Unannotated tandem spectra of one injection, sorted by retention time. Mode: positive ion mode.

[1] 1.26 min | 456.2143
# m/z	RA
110.0716	2986
127.0861	1174
142.0857	2480
167.0915	915
178.0611	694
187.1081	10000
188.1110	1001
195.0868	1611
215.0999	1050
248.1118	684
266.1239	1870
323.1463	1616
340.1716	999
451.2028	714

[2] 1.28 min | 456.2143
# m/z	RA
110.0715	3860
118.0855	614
127.0862	1204
142.0869	2947
167.0940	1119
187.1072	10000
188.1106	1114
195.0879	2096
215.1023	973
229.1180	686
248.1140	861
266.1243	1982
323.1466	1740
340.1725	735

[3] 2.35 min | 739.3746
# m/z	RA
167.0924	1409
178.0611	1243
195.0867	4504
252.1091	1274
315.1301	1263
380.1682	2048
414.2004	916
474.1683	817
481.2168	842
509.2117	3069
608.2779	3943
609.2755	1472
704.3376	1207
739.3719	10000

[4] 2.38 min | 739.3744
# m/z	RA
167.0927	1536
186.0877	1151
195.0876	3423
252.1080	1471
315.1319	822
380.1660	2308
474.1697	948
481.2165	833
509.2091	3591
510.2136	862
580.2861	826
608.2788	3228
704.3319	988
739.3751	10000

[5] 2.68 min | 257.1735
# m/z	RA
70.0675	553
84.0823	1912
85.0306	1862
116.0705	1575
129.1021	10000
130.0636	569
130.1046	609
139.0867	669
141.1017	579
169.0992	518
186.1236	1534
193.1344	553
223.1445	463

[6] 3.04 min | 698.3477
# m/z	RA
110.0722	1938
129.1030	9746
169.0968	1083
183.1460	1030
186.1239	6660
195.0896	1205
229.1160	1667
267.1781	2236
285.1941	4514
323.1476	1274
414.2305	1221
626.2861	1620
640.3112	1030
698.3467	10000

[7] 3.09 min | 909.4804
# m/z	RA
167.0938	272
337.1993	924
365.1924	844
422.2140	589
550.2730	715
551.2762	284
679.3179	1285
680.3203	367
682.3557	294
739.3735	477
778.3879	1340
779.3910	588
891.4730	359
909.4803	10000

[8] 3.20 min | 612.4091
# m/z	RA
129.1024	5508
183.1497	1954
186.1240	4607
285.1920	5474
356.2681	1395
366.2505	2556
384.2615	10000
385.2657	2532
398.2763	2013
469.3484	1924
496.2400	2888
497.3452	6851
498.3508	2751
612.4095	1765

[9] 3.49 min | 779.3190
# m/z	RA
143.1179	2734
171.1125	2125
175.0856	2225
221.0910	10000
222.0943	1572
260.0863	1614
332.1232	3516
389.1335	2637
407.1540	1483
531.2390	2041
541.2239	2004
559.2327	3557
609.2131	2474
779.3190	6343

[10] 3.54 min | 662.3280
# m/z	RA
72.0820	1567
102.0556	1215
110.0705	2047
201.1223	10000
229.1172	9702
230.1189	1293
300.1546	1489
316.1132	1117
415.1791	2281
509.2095	1165
523.2623	1115
547.2469	2686
551.2565	1691
580.2443	1389

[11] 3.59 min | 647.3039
# m/z	RA
110.0705	6538
120.0794	2617
129.1016	10000
181.1066	2795
184.0717	3503
209.1011	3450
216.1336	3621
218.1477	2644
231.1219	3574
305.1778	2712
337.1966	2908
456.2458	3530
582.2603	4729
647.3041	4851

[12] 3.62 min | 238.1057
# m/z	RA
103.0539	1326
110.0702	940
120.0800	10000
121.0835	422
130.0646	1996
144.0788	1627
154.0635	522
155.0604	854
156.0683	3162
157.0773	516
171.0913	2200
198.1025	652
200.0797	481
226.0824	2739

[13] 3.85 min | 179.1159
# m/z	RA
108.0788	257
134.0818	375
135.0908	1244
136.0936	232
147.0885	318
148.0984	251
149.1057	10000
150.1103	943
179.1161	2072

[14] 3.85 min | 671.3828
# m/z	RA
129.1010	2583
184.0705	2808
185.0886	1832
186.1191	1383
189.0860	1356
213.0850	10000
217.0806	2515
298.1721	2700
326.1673	3450
429.1581	2286
457.2601	6206
458.2663	1398
514.2408	1213
669.4014	2040

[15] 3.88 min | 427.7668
# m/z	RA
81.0707	217
84.0810	235
99.0439	540
102.0906	543
115.0379	1310
123.1159	1755
159.0639	3384
176.0907	278
216.1208	10000
217.1235	674
242.1363	744

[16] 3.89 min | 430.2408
# m/z	RA
81.0706	276
84.0810	316
99.0440	732
102.0908	565
115.0387	1600
123.1160	1675
129.1020	220
159.0640	3618
160.0676	329
176.0900	328
216.1215	10000
217.1248	1190
242.1368	823
430.2410	1155

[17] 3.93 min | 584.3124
# m/z	RA
86.0978	607
104.1070	2172
120.0796	305
124.9988	375
129.1015	324
159.0779	285
184.0724	10000
185.0760	711
213.1120	365
258.1078	322
548.2980	341
566.3058	1389
567.3135	323
584.3169	3604

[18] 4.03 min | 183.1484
# m/z	RA
72.0821	10000
73.0840	547
95.0612	229
97.0751	229
98.9841	905
109.0791	205
110.0832	1427
111.0879	260
123.0901	395
156.1311	212
181.1691	1650

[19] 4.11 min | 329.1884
# m/z	RA
95.0595	706
110.0713	3672
137.0449	10000
138.0481	775
156.0762	1738
195.1467	819
234.1965	2056
235.1940	567
248.1643	549
250.1351	501
253.1485	614
260.2138	588
280.2030	969
327.2242	882

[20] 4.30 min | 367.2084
# m/z	RA
109.0723	559
110.0683	563
123.0905	721
131.0852	605
137.0470	1276
156.0771	798
184.0708	1284
332.2243	1083
349.2067	555
349.2473	921
350.2346	1113
351.2367	648
365.1921	661
367.2080	10000

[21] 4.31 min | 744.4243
# m/z	RA
104.1034	350
184.0719	482
311.0791	623
367.2130	408
403.1801	435
411.2278	388
431.2047	630
433.2168	1317
434.2195	441
435.2357	1587
647.3765	388
714.4213	586
715.4263	391
744.4238	10000

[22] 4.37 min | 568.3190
# m/z	RA
86.0978	354
104.1064	1792
124.9997	521
184.0725	10000
185.0761	735
251.1258	621
253.1429	423
258.1092	420
412.2056	355
452.2408	437
532.2999	786
550.3123	1249
551.3160	474
568.3239	1985

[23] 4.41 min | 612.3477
# m/z	RA
86.0976	344
104.1070	2094
124.9996	331
184.0726	10000
185.0758	623
258.1100	421
367.2072	271
436.2096	345
592.3222	961
593.3273	247
594.3370	939
595.3405	351
610.3335	1209
612.3480	1544

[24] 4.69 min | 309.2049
# m/z	RA
105.0709	456
119.0854	421
122.0595	883
133.0990	362
135.1168	438
136.0745	703
137.0444	456
178.1234	373
179.1304	1604
192.1390	479
262.2154	2410
290.2102	10000
291.2122	2498
307.2362	1016

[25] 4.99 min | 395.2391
# m/z	RA
120.0787	1019
143.0611	603
144.0758	435
151.1209	412
201.0481	3816
202.0507	698
206.0642	1522
222.1578	1816
361.2320	430
375.2151	1165
375.2605	467
393.2228	8174
393.2780	757
395.2377	10000

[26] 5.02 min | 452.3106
# m/z	RA
110.0718	1588
137.0449	10000
156.0756	1931
243.0928	875
266.2018	732
406.3077	635
410.2691	881
449.2487	713
449.2972	1147
449.3426	823
450.2557	590
450.3046	1757
450.3428	1166
452.3081	3274

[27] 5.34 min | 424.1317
# m/z	RA
109.0998	547
114.0676	946
120.0829	551
132.0763	6221
153.0406	1610
165.1260	602
233.0753	740
277.2160	3318
295.2261	10000
296.2275	1153
404.2811	529
407.2694	620
408.2876	565
421.2545	649

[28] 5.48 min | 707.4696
# m/z	RA
235.0918	208
353.2294	5298
354.2337	1121
357.2019	221
359.2184	205
374.1953	998
375.2128	4507
376.2167	902
377.2290	10000
378.2331	2108
379.2414	703

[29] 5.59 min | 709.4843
# m/z	RA
335.2195	317
351.2118	259
353.2293	10000
354.2329	2167
355.2351	253
375.2132	530
376.2146	502
377.2288	2340
378.2323	414
379.2450	3179
380.2477	800

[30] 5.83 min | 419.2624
# m/z	RA
126.0609	1178
132.1046	933
137.0451	10000
138.0458	1166
309.1597	1031
327.1828	1141
345.2002	957
417.2302	1006

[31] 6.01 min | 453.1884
# m/z	RA
104.1085	423
140.0686	762
159.0277	480
184.0731	3796
184.1340	548
319.1119	501
390.1873	1024
433.2895	418
451.2234	418
451.2979	679
451.3413	585
453.1872	10000

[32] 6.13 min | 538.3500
# m/z	RA
86.0972	363
104.1070	2031
125.0002	659
131.0872	605
144.0821	394
184.0736	10000
185.0773	415
214.1594	1211
356.1835	517
416.2032	501
476.2249	1681
477.2302	416
536.2449	2778
536.3328	2610

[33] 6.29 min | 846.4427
# m/z	RA
119.0861	5352
120.0888	581
129.0547	335
135.0801	2510
147.0646	429
281.1381	1591
282.1413	252
415.2119	4668
416.2157	1333
417.2174	212
437.1940	10000
438.1966	1060

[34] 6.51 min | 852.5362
# m/z	RA
104.1076	2479
146.9837	458
184.0741	496
357.2071	370
437.1906	1141
481.2338	5903
482.2346	1450
505.2330	723
506.2406	350
516.3042	490
540.3055	10000
541.3087	2581
542.3174	475
564.3071	1071

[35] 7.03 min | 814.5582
# m/z	RA
104.1078	1630
459.2494	5410
460.2523	1389
461.2545	226
518.3225	10000
519.3254	2561
520.3279	433

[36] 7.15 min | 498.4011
# m/z	RA
86.0973	525
104.1086	1187
115.1140	436
117.0919	486
124.9989	476
173.1537	726
184.0737	10000
185.0768	441
313.2725	711
478.3370	672
496.3381	2275

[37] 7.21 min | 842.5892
# m/z	RA
104.1075	2094
146.9805	208
485.2648	6069
486.2690	1509
487.2716	242
544.3382	10000
545.3412	3486
546.3431	523

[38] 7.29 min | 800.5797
# m/z	RA
104.1058	379
343.2222	438
443.2553	7173
444.2557	1351
445.2679	778
502.3280	10000
503.3342	1827
504.3330	1195
797.4592	504

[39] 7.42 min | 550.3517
# m/z	RA
104.1079	238
125.0004	544
184.0737	10000
185.0759	991
207.9978	364
341.3058	1002
443.2574	385
461.2648	1320
462.2672	250
547.3727	328
548.2935	489

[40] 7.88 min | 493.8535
# m/z	RA
117.0921	5000
184.0742	10000
313.1997	7349
331.2144	3503
389.2446	4187
447.2931	5430
487.3291	3247

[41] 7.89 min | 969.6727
# m/z	RA
117.0927	517
135.0058	822
184.0689	463
351.2528	734
644.0221	389
969.6733	10000

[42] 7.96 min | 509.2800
# m/z	RA
104.1077	266
124.9976	422
184.0720	1179
377.1804	355
453.2146	1059
454.2230	492
509.2808	10000

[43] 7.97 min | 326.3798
# m/z	RA
186.2212	2477
326.3799	10000

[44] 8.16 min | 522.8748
# m/z	RA
99.0817	2092
117.0904	2805
175.1331	2883
184.0747	5894
313.1990	2168
331.2097	3674
389.2472	3699
447.2936	8472
448.2977	4565
505.3356	3445
506.3577	2041
519.2675	4004
520.2638	10000
521.2672	2603

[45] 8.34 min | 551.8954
# m/z	RA
87.0448	2576
117.0923	4238
135.0030	5186
175.1317	5459
184.0735	4543
313.1985	4033
331.2171	2847
389.2482	6948
390.2572	3457
447.2940	10000
505.3340	4644

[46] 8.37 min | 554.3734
# m/z	RA
117.0942	246
135.0035	313
175.1324	234
186.1243	169
313.2043	183
331.2112	388
371.2464	143
389.2550	951
390.2565	138
447.2929	529
448.3001	223
505.3360	643
506.3339	161
554.3729	10000

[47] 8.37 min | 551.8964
# m/z	RA
115.0757	1450
117.0915	4260
135.0056	1436
157.1143	1281
175.1359	2222
184.0712	1652
233.1732	2037
313.1997	2839
331.2126	1821
389.2531	10000
390.2592	1235
447.2937	6172
505.3384	5771
506.3389	1652

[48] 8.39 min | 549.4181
# m/z	RA
81.0327	2145
117.0921	4937
135.0051	2532
175.1327	4263
184.0718	3101
233.1697	2274
255.1557	2480
331.2086	5894
371.2380	3953
389.2528	8916
390.2519	2661
429.2844	2429
447.2943	10000
505.3328	7778

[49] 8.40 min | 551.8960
# m/z	RA
99.0813	2407
108.0919	2522
117.0913	6206
134.9998	4307
175.1345	6460
233.1747	2847
313.1985	3611
331.2111	4700
389.2469	6665
390.2665	2568
447.2906	7822
448.2959	3889
487.3287	2291
505.3336	10000

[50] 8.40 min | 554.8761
# m/z	RA
117.0942	289
135.0057	184
313.1989	299
331.2158	393
387.2417	221
389.2521	913
390.2575	464
445.2758	325
447.2907	1265
448.2928	223
505.3346	554
506.3291	223
554.8753	10000

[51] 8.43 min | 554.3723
# m/z	RA
117.0916	416
331.2114	737
371.2350	288
389.2552	423
447.2886	498
554.3746	10000

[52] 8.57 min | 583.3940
# m/z	RA
117.0941	271
135.0041	287
157.1049	240
175.1333	300
389.2534	572
447.2906	614
505.3417	487
506.3373	203
558.0171	219
563.3856	298
583.3945	10000

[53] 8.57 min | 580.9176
# m/z	RA
108.0877	6333
117.0913	6006
135.0048	3267
175.1326	5000
186.1239	3105
291.2156	3386
331.2098	6250
371.2374	4958
389.2503	10000
447.2945	6694
448.2956	4072
505.3502	6533
506.3424	4556
563.3779	4475

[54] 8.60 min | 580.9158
# m/z	RA
99.0806	1593
117.0928	4375
157.1247	1836
175.1320	3042
313.2017	2310
331.2118	3301
371.2405	1521
389.2509	10000
390.2607	1995
445.2762	2281
447.2957	9897
448.2992	1951
505.3364	6284
563.3747	3430

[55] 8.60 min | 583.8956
# m/z	RA
117.0911	312
135.0025	325
157.1077	161
313.1996	244
331.2069	293
371.2387	177
389.2501	918
447.2970	718
448.2928	169
503.3194	184
505.3355	729
506.3436	236
563.3812	402
583.8951	10000

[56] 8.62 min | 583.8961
# m/z	RA
117.0907	321
157.1072	163
233.1733	220
313.1982	429
331.2113	510
371.2419	221
389.2520	966
390.2591	230
447.2947	1243
448.2961	328
505.3351	549
506.3286	175
563.3744	399
583.8953	10000

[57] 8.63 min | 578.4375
# m/z	RA
117.0928	3198
135.0038	2876
157.1228	1886
175.1330	3716
233.1736	1299
313.1951	3086
331.2094	1997
371.2435	1396
389.2514	7139
390.2554	1285
447.2939	10000
505.3339	4861
506.3424	1941
563.3799	4121

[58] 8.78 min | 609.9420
# m/z	RA
135.0035	10000
175.1352	6191
184.0774	5229
389.2531	6743
447.3008	5962
505.3343	5186
563.3771	5366

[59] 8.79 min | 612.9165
# m/z	RA
135.0031	923
175.1320	378
331.2083	355
371.2396	279
389.2556	775
447.2981	660
505.3404	292
563.3782	499
612.9171	10000

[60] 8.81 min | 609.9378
# m/z	RA
117.0927	6172
135.0040	4351
157.1215	1913
175.1337	7061
233.1732	4124
313.2011	3120
331.2129	5308
371.2372	2666
389.2526	10000
447.2958	9932
448.2997	2346
505.3371	5830
506.3395	2096
563.3794	5444

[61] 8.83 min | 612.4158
# m/z	RA
117.0904	128
175.1324	155
313.1974	210
331.2108	142
332.2133	81
371.2369	94
389.2523	513
390.2573	104
447.2915	535
448.2994	227
505.3378	378
506.3373	142
563.3776	304
612.4149	10000

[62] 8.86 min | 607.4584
# m/z	RA
117.0907	2915
135.0013	2036
175.1357	2021
313.1939	1210
331.2139	2118
371.2395	1569
389.2534	10000
390.2610	1266
429.2843	2118
447.2899	5518
448.2988	1142
503.3246	1155
505.3365	3411
563.3801	4209

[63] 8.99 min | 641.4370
# m/z	RA
175.1353	270
313.2035	325
389.2544	399
447.2950	428
641.4359	10000

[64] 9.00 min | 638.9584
# m/z	RA
135.0045	3384
389.2501	10000
447.2940	4424
505.3370	5156
563.3786	2922

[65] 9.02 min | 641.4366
# m/z	RA
117.0923	383
135.0069	236
175.1325	298
186.1282	131
313.2030	262
371.2359	137
389.2515	507
447.2903	591
448.2997	127
505.3378	403
506.3490	164
563.3748	260
621.4188	229
641.4360	10000

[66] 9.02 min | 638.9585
# m/z	RA
117.0920	3149
135.0053	3767
157.1070	2766
175.1346	3191
186.1232	3064
331.2125	2744
371.2405	2405
389.2560	6938
447.2924	10000
448.2992	2468
505.3350	8530
506.3336	2383
563.3752	3850
621.4150	4468

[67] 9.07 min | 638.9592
# m/z	RA
117.0916	4692
135.0025	3083
175.1330	4617
186.1230	3999
233.1766	2954
313.1980	2710
331.2112	3608
389.2545	9834
447.2928	10000
448.2983	4673
505.3354	10000
563.3791	7363
564.3804	2637
621.4290	4075

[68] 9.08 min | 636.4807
# m/z	RA
99.0808	2158
117.0905	4963
157.1023	2134
157.1225	2399
186.1287	2111
313.1981	1967
331.2188	2039
389.2515	10000
447.2907	9902
448.2925	3452
505.3341	9614
563.3831	4268
621.4166	3286

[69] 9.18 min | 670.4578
# m/z	RA
135.0004	671
359.0345	493
447.2947	955
670.4589	10000

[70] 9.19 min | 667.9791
# m/z	RA
135.0047	10000
331.2175	6108
447.2864	5303
505.3339	9800
563.3693	8188

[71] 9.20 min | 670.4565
# m/z	RA
135.0024	648
176.0700	243
389.2534	303
447.2944	240
505.3367	360
563.3796	403
670.4563	10000

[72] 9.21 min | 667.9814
# m/z	RA
117.0914	5684
135.0021	7212
175.1320	6001
186.1272	4580
331.2112	5894
389.2524	8525
447.2914	10000
448.3034	4580
505.3324	4211
563.3734	6104

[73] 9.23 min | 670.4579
# m/z	RA
117.0905	185
135.0031	295
157.1026	153
175.1315	142
186.1243	136
313.2007	137
331.2083	166
389.2527	556
390.2634	138
447.2937	391
505.3353	247
563.3845	299
622.4307	153
670.4580	10000

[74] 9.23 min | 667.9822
# m/z	RA
117.0921	7637
135.0024	5015
175.1328	3689
186.1281	2622
313.2017	2910
331.2126	3774
389.2490	9712
447.2946	9512
448.2948	3142
505.3375	10000
506.3472	2998
563.3782	9912
564.3961	2910
621.4189	6831

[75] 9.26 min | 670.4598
# m/z	RA
117.0924	121
135.0074	105
233.1756	95
313.2001	97
331.2110	136
389.2517	341
447.2933	410
448.2975	230
505.3332	369
506.3403	140
563.3768	413
564.3812	109
621.4191	202
670.4595	10000

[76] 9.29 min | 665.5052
# m/z	RA
117.0920	8174
135.0040	6597
157.0998	2477
233.1725	2971
313.1990	3560
331.2112	2600
389.2562	6377
447.2932	10000
505.3354	6470
563.3765	5386
621.4269	5264

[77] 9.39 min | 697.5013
# m/z	RA
563.3743	10000

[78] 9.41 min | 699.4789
# m/z	RA
135.0030	162
315.0051	168
331.2147	173
389.2521	339
447.2937	738
505.3345	226
563.3744	265
621.4138	211
679.4697	155
680.4689	249
699.4788	10000

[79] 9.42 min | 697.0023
# m/z	RA
117.0928	2695
135.0019	7168
175.1334	3037
215.1418	2798
233.1763	3516
313.2003	2593
389.2512	4028
447.2925	10000
448.2954	3379
505.3376	7783
563.3864	5527
621.4233	4539
679.4521	4436

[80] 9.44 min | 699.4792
# m/z	RA
117.0917	264
135.0044	276
157.1038	160
186.1255	199
313.1972	153
331.2138	158
389.2487	332
447.2957	408
448.2968	157
505.3352	400
563.3810	262
621.4222	185
679.4646	196
699.4781	10000

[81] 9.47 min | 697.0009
# m/z	RA
117.0913	5396
135.0027	3613
175.1353	3943
331.2118	3018
389.2537	8018
390.2550	4250
447.2958	10000
448.2910	2666
505.3356	9888
506.3338	2842
563.3761	7271
564.3806	2644
621.4200	3391
679.4519	2401

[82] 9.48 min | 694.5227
# m/z	RA
117.0907	4380
157.1033	2303
175.1337	2379
186.1257	3772
313.1965	2228
331.2056	2430
389.2542	5420
447.2932	10000
505.3383	5142
563.3753	6909
621.4203	5342
679.4609	2937
691.5126	3975
692.5216	2228

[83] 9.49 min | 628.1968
# m/z	RA
223.0642	5303
224.0652	1152
225.0431	3894
281.0508	1174
285.0102	5596
286.0088	1450
299.0616	7207
300.0642	1450
355.0712	10000
356.0717	3633
357.0695	1870
359.0294	3010
360.0273	1147
371.1033	1930

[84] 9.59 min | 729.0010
# m/z	RA
135.0021	706
175.1347	461
184.0745	505
447.2874	592
505.3341	483
621.4195	619
729.0004	10000

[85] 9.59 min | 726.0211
# m/z	RA
134.9998	10000
175.1345	6357
447.2988	5928

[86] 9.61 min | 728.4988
# m/z	RA
117.0924	283
135.0012	209
184.0731	231
186.1238	192
313.2086	158
331.2069	235
389.2570	329
429.2841	134
447.2964	471
505.3320	301
621.4261	197
679.4604	231
728.5010	10000

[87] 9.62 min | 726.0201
# m/z	RA
117.0919	7114
135.0062	3933
175.1327	4143
233.1772	3557
389.2538	6821
447.2945	6943
448.2929	3264
505.3340	10000
563.3779	7866
564.3901	4478
621.4271	7993

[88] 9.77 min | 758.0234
# m/z	RA
135.0030	813
184.0746	8399
447.2985	1124
505.3382	615
758.0225	10000

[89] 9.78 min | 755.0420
# m/z	RA
135.0013	8247
184.0727	10000
389.2560	8174
447.2921	9561
505.3412	6206
679.4603	6206

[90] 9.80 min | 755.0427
# m/z	RA
135.0027	4670
184.0753	10000
186.1235	6460
389.2543	6040
447.2943	6558
448.2979	3962
505.3348	7500
563.3857	4104
621.4160	5942

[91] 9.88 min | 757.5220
# m/z	RA
117.0925	182
135.0025	436
175.1397	175
184.0740	1517
331.2083	192
389.2531	432
390.2510	210
447.2930	422
505.3351	349
563.3776	387
621.4225	244
679.4645	248
757.5222	10000

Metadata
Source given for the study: food metagenome
Acquired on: maXis
Study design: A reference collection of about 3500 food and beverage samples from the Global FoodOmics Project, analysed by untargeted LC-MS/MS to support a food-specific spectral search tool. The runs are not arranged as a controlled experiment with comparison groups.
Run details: extract: ethanol; material: food and beverage; method: C18 RP-UHPLC, Bruker maXis Impact Q-TOF, positive mode LC-MS/MS
Data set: Global Foodomics dataset 3500
